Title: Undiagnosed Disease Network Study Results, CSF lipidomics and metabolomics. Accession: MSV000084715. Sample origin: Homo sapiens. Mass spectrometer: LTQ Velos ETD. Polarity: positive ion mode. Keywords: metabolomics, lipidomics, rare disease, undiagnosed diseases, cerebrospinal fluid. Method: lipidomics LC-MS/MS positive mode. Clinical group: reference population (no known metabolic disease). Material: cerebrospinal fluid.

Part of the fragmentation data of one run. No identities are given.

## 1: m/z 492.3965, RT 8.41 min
265.0697;12, 324.3799;11, 379.0546;11, 389.2560;9, 392.1885;14, 404.3508;16, 407.2246;10, 408.1794;10, 429.1612;15, 432.1559;49, 433.2014;35, 434.4131;18, 447.3754;50, 448.3662;15, 449.1115;12, 456.4969;18, 457.2125;20, 473.3721;54, 474.3659;77, 475.2800;100, 483.1794;19, 483.9652;27

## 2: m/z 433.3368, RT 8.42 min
133.1086;11, 136.1064;3, 162.1109;12, 163.1171;44, 164.1010;4, 164.1215;23, 191.1117;6, 204.0996;5, 205.1056;63, 206.1111;100, 207.1158;42, 223.1387;33, 224.1429;31, 373.3152;9, 374.3203;18, 416.3348;4

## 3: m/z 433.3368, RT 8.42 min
133.0700;21, 134.0840;4, 166.1254;4, 167.0849;4, 205.0895;12, 206.1233;24, 207.1122;7, 223.1449;74, 224.1230;100, 373.3316;10, 374.3391;22, 401.3319;37, 402.3105;92, 415.4876;56, 416.4366;58, 417.1761;6

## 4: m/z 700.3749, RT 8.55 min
245.1977;4, 401.2090;100, 641.5843;4, 644.4256;6, 645.4152;4, 668.4105;4, 682.4482;21, 683.4719;66

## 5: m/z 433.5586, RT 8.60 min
114.0666;4, 133.0835;100, 133.1070;4

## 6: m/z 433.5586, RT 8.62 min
114.1427;4, 133.1062;100, 223.1129;8, 401.4348;6, 414.9623;7, 416.3323;3

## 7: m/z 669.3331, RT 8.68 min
181.0267;19, 189.0317;3, 227.0478;4, 245.0947;8, 283.1103;12, 313.1211;32, 369.1840;100, 383.1996;4, 501.1463;4, 557.2079;55, 613.2711;92, 669.3344;40

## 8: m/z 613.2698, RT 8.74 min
181.0267;7, 189.0318;5, 227.0477;5, 245.0947;8, 283.1102;13, 313.1210;100, 369.1840;28, 501.1461;8, 557.2079;84, 613.2711;37

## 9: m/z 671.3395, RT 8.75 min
369.2019;4, 370.2004;5, 558.2318;5, 613.5925;19, 614.3491;100, 615.1884;33

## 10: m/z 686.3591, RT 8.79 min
265.2137;4, 353.3772;4, 440.4120;6, 459.2773;15, 477.3254;5, 497.3838;6, 516.1229;6, 520.3322;4, 601.2552;5, 623.5649;6, 625.6715;11, 626.4450;8, 627.5489;11, 628.3411;6, 629.4277;6, 641.3408;6, 642.1833;7, 654.9592;4, 667.7959;6, 668.8567;30, 669.5671;100, 670.7249;4

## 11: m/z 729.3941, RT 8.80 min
267.1108;5, 599.4260;3, 613.3987;5, 614.4304;5, 644.3933;5, 669.4045;48, 670.4207;48, 671.4092;100, 672.3266;3, 685.3428;3, 710.7729;6, 711.6627;20, 712.6254;7

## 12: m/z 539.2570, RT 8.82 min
131.0827;4, 159.0739;48, 174.9998;16, 231.0331;34, 253.0945;18, 287.0993;3, 483.1914;100, 521.3362;3

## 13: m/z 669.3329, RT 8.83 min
181.0266;18, 189.0317;3, 227.0476;3, 245.0944;8, 283.1102;11, 313.1209;34, 369.1838;100, 383.1995;3, 501.1459;5, 557.2075;58, 613.2708;90, 669.3340;40

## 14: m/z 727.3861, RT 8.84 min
161.0006;7, 309.1804;10, 385.4003;14, 406.2413;14, 441.2628;8, 452.5314;8, 465.3007;15, 467.4622;7, 499.4556;8, 500.1976;11, 539.3887;7, 581.4484;16, 589.6446;7, 613.4578;10, 615.2406;16, 622.4968;7, 640.7010;8, 655.3316;7, 667.5151;59, 669.2970;100, 671.6056;28, 710.7282;15

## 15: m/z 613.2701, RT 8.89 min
181.0265;8, 189.0317;5, 227.0474;5, 245.0944;9, 283.1101;12, 297.1260;3, 313.1209;100, 327.1366;3, 369.1837;29, 501.1456;8, 557.2075;80, 613.2706;38

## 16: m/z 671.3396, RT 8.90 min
181.0265;24, 182.0300;5, 189.0320;3, 245.0947;6, 246.0981;4, 283.1102;8, 284.1136;6, 285.1150;3, 313.1210;21, 314.1243;21, 315.1262;9, 369.1838;54, 370.1868;74, 371.1894;42, 503.1528;3, 557.2086;9, 558.2114;41, 559.2141;45, 613.2723;7, 614.2739;61, 615.2765;100, 671.3380;57

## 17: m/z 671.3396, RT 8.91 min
370.1301;4, 371.1512;4, 559.1917;4, 613.2542;6, 614.2790;51, 615.2430;100, 653.4575;7, 654.4650;9

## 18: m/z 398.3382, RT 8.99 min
132.0274;22, 309.2736;100, 338.2336;38, 339.2509;17, 356.1787;9, 357.2704;5, 366.2619;3, 380.2863;9, 381.2278;6

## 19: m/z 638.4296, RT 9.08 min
165.0315;15, 241.0633;7, 242.0668;3, 297.1259;10, 298.1295;7, 353.1886;60, 354.1918;70, 393.0875;5, 394.0909;4, 525.2263;7, 526.1647;10, 526.2304;23, 581.2098;3, 581.2884;17, 582.2136;20, 582.2922;100

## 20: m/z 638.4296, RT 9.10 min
353.1920;3, 354.1457;5, 526.1917;4, 581.3924;18, 582.2478;100

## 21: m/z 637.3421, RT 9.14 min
165.0317;14, 241.0635;7, 297.1261;12, 353.1890;100, 393.0882;5, 525.1584;6, 525.2251;23, 581.2863;92, 637.3450;97

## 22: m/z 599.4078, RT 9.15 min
133.0864;20, 177.1128;5, 219.1750;86, 220.1784;100, 221.1819;38, 226.2144;3, 240.9558;3, 313.1212;3, 455.0103;3, 526.4918;3, 543.1990;5

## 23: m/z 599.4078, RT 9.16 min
219.1409;82, 220.1326;100, 221.1320;36, 525.2751;5, 526.2238;8, 539.2390;4, 581.3040;36, 582.3135;49

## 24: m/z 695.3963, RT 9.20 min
353.1884;4, 581.2805;14, 637.3434;100, 695.3948;52

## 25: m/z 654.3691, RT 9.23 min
569.1136;3, 594.4779;6, 596.2943;5, 598.3251;6, 636.3557;11, 637.5002;100

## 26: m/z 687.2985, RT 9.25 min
198.9928;21, 331.0870;26, 387.1501;70, 519.1118;16, 575.1745;82, 631.2372;100, 687.3002;23

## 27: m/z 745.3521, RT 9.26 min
221.1325;26, 234.1207;13, 371.2219;20, 387.2048;21, 393.4318;16, 469.3605;11, 608.5360;12, 613.3450;16, 615.4355;14, 646.4741;13, 660.2070;14, 671.4395;16, 684.3529;13, 685.2186;67, 686.3837;19, 687.4257;29, 689.4146;23, 701.2887;37, 702.5767;53, 710.5322;38, 727.5861;100, 728.4213;70

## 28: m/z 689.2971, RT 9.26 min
147.1173;3, 198.9928;11, 200.9896;24, 239.0475;4, 331.0868;9, 332.0903;8, 333.0842;30, 387.1503;16, 388.1534;20, 389.1473;71, 520.1154;6, 521.1094;19, 575.1757;7, 576.1779;26, 577.1721;90, 631.2346;4, 632.2407;30, 633.2354;100, 689.2988;19

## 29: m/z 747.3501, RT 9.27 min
251.7999;8, 485.3691;10, 492.6909;11, 559.4028;13, 608.9182;9, 625.0921;29, 625.7791;13, 631.4117;15, 634.4282;9, 662.5212;11, 669.7313;12, 684.3200;12, 685.3819;11, 686.5330;14, 687.4395;85, 688.4050;53, 689.6465;26, 711.2584;11, 728.8898;21, 729.6816;100, 730.4886;45, 739.3135;27

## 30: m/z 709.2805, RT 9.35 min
463.1661;1, 651.3224;22, 709.2814;100

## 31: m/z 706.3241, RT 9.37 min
184.1418;5, 576.1591;4, 577.3660;19, 585.2388;4, 592.3747;4, 618.3707;4, 621.2504;15, 633.4324;12, 637.6826;5, 643.2451;7, 646.3749;13, 647.3157;7, 648.4625;8, 649.4167;8, 651.4753;4, 661.8851;6, 663.1531;12, 670.1110;4, 686.3443;4, 687.9196;8, 688.7240;25, 689.3876;100

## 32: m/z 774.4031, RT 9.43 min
507.4622;10, 577.5190;14, 621.3696;10, 636.6082;11, 637.5978;28, 683.7081;11, 689.2164;42, 692.1192;16, 697.5291;100, 706.2754;16, 711.4205;18, 714.2820;36, 715.4519;16, 716.4005;21, 730.6341;16, 735.8095;21, 738.3943;28, 739.4364;19, 749.0247;9, 756.3085;33, 757.0893;10, 757.7108;25

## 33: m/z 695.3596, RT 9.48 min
124.9993;3, 184.0737;100, 185.0775;16, 191.1419;3, 457.1956;10, 621.3833;4

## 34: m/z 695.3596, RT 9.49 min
184.0521;36, 185.0633;6, 365.1991;3, 467.2826;3, 468.4383;4, 530.4609;3, 583.1428;3, 597.0530;4, 607.3738;3, 621.3571;4, 634.7530;4, 635.4226;22, 636.4736;5, 637.4747;9, 639.3633;4, 657.3252;3, 659.3885;4, 663.4915;4, 677.5712;12, 678.5209;5, 686.5521;3, 695.3525;100

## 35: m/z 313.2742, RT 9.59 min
71.0896;8, 81.1141;25, 83.0719;24, 85.1117;9, 95.0818;34, 97.0905;17, 109.1004;26, 111.0891;8, 123.1330;25, 137.1756;17, 139.1552;6, 151.1512;8, 165.1092;7, 181.0724;5, 221.2733;11, 239.2083;78, 253.2610;5, 255.2238;5, 257.2318;100, 267.1706;5, 281.2926;8, 295.2091;21

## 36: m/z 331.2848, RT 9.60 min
122.1163;3, 271.2047;5, 275.2806;4, 295.2272;4, 313.3021;100, 314.1656;7

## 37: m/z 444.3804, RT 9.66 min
342.3300;100, 343.0490;4, 427.3359;11

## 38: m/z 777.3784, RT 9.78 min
102.0460;4, 204.8327;5, 241.0642;6, 257.8460;5, 419.1758;100, 438.0655;5, 448.2354;5, 470.4903;5, 579.4611;5, 619.1931;5, 631.1182;5, 658.1722;6, 663.3877;5, 719.3258;45, 752.0339;5, 762.9120;7

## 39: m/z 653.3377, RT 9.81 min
117.0103;9, 165.0316;20, 171.1379;6, 181.0264;43, 241.0635;10, 267.8636;5, 311.1417;6, 329.0981;8, 353.1884;61, 354.1915;72, 355.1948;43, 369.1835;100, 391.1082;7, 417.1601;6, 447.1723;42, 512.3965;9, 540.2332;16, 541.1591;22, 541.2329;8, 549.5846;6, 596.2996;36, 597.2955;52

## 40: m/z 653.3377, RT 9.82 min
369.1878;100, 369.8208;4, 447.1674;32, 512.5661;4, 593.4128;5, 595.3823;6, 596.5604;8, 597.3041;44, 621.4445;5, 635.3531;7, 636.4948;4

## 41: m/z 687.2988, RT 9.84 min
198.9929;20, 331.0872;23, 387.1504;67, 519.1120;14, 575.1749;77, 631.2375;100, 687.3008;23

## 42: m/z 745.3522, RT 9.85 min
141.1114;6, 190.1883;7, 191.8518;6, 238.9453;6, 261.1424;6, 387.1503;26, 392.0461;5, 521.5640;6, 575.1772;35, 631.2378;100, 639.1052;8, 687.2984;83

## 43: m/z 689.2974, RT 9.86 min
577.2535;6, 631.7338;11, 632.6842;81, 633.3264;100

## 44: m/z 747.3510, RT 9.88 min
687.4098;27, 688.3671;49, 689.4092;100

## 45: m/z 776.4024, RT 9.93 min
649.4124;3, 687.3239;14, 688.3743;11, 689.3279;100

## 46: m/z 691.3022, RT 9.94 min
200.9896;27, 201.9929;6, 333.0841;19, 334.0876;17, 335.0901;5, 389.1471;41, 390.1505;57, 391.1531;18, 521.1087;7, 522.1123;14, 523.1147;6, 577.1719;22, 578.1749;76, 579.1778;47, 633.2341;13, 634.2382;100, 635.2403;73, 691.3038;21

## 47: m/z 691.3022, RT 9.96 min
578.1821;4, 633.6005;21, 634.3607;100, 635.1837;37

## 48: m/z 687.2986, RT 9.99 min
198.9927;18, 331.0869;23, 387.1500;66, 519.1115;14, 575.1743;77, 631.2369;100, 687.3000;23

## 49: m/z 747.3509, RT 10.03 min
687.2136;22, 688.3179;52, 689.4103;100, 729.5784;8, 739.4428;3

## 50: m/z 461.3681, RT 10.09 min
134.0905;3, 136.1063;4, 162.1109;20, 163.0954;5, 163.1172;60, 164.1012;4, 190.1060;3, 191.1122;8, 192.0962;3, 204.0996;7, 205.1056;100, 206.1118;93, 223.1386;58, 400.3409;5, 401.3475;18, 443.3596;4

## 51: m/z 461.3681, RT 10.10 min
163.1800;3, 205.0632;19, 206.0758;18, 223.0975;100, 289.0092;3, 400.3300;6, 401.3199;21, 428.3120;23, 429.3242;70, 442.3546;12, 443.3398;22

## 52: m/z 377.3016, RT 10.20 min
85.0831;100, 87.0246;13, 92.0275;44, 102.0597;14, 116.1324;6, 132.0203;73, 134.9674;17, 191.2188;3, 195.2298;3, 243.3062;3, 245.2115;4, 359.2886;16, 360.2909;24

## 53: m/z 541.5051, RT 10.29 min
318.2878;3, 411.4256;11, 412.3448;100, 523.4869;12, 524.4412;77

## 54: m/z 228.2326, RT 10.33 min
97.0567;7, 109.1021;5, 155.1934;4, 170.0450;4, 175.1371;52, 193.1640;90, 210.1691;30, 211.2078;100

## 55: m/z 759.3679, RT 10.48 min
94.0341;5, 105.8997;5, 219.1745;11, 233.1308;5, 270.2660;5, 328.6664;5, 387.1510;12, 455.2405;5, 485.2179;5, 519.0528;6, 527.6407;5, 571.5667;5, 572.3149;5, 573.9628;5, 574.0121;5, 579.2078;8, 589.1671;6, 617.2262;12, 645.2532;61, 701.3152;100, 754.1931;5, 759.3702;20

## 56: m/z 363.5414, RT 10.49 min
90.1265;100, 95.0863;32, 109.8566;21, 177.1302;31, 183.2034;27, 240.3029;26, 249.8027;27, 281.1669;27, 316.8465;31, 322.7872;29, 328.0475;26

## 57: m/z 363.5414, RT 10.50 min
99.1237;17, 109.0667;9, 149.0749;23, 153.1999;12, 177.1460;7, 195.1761;26, 247.1570;55, 265.2827;10, 275.2436;10, 279.0865;8, 289.2616;8, 300.8153;10, 303.2125;41, 304.1882;11, 305.1939;30, 307.1706;25, 317.1360;17, 319.2736;10, 321.2893;10, 327.2077;13, 328.0792;8, 347.2373;100

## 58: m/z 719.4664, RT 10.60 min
135.0804;4, 191.1433;22, 192.1467;17, 193.1499;4, 551.1752;13, 607.2377;100, 663.3010;23, 719.4697;10

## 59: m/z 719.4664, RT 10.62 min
607.2949;8, 645.2956;5, 646.4727;15, 663.3590;87, 702.4088;100

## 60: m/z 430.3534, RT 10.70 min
311.2928;100, 413.3127;13
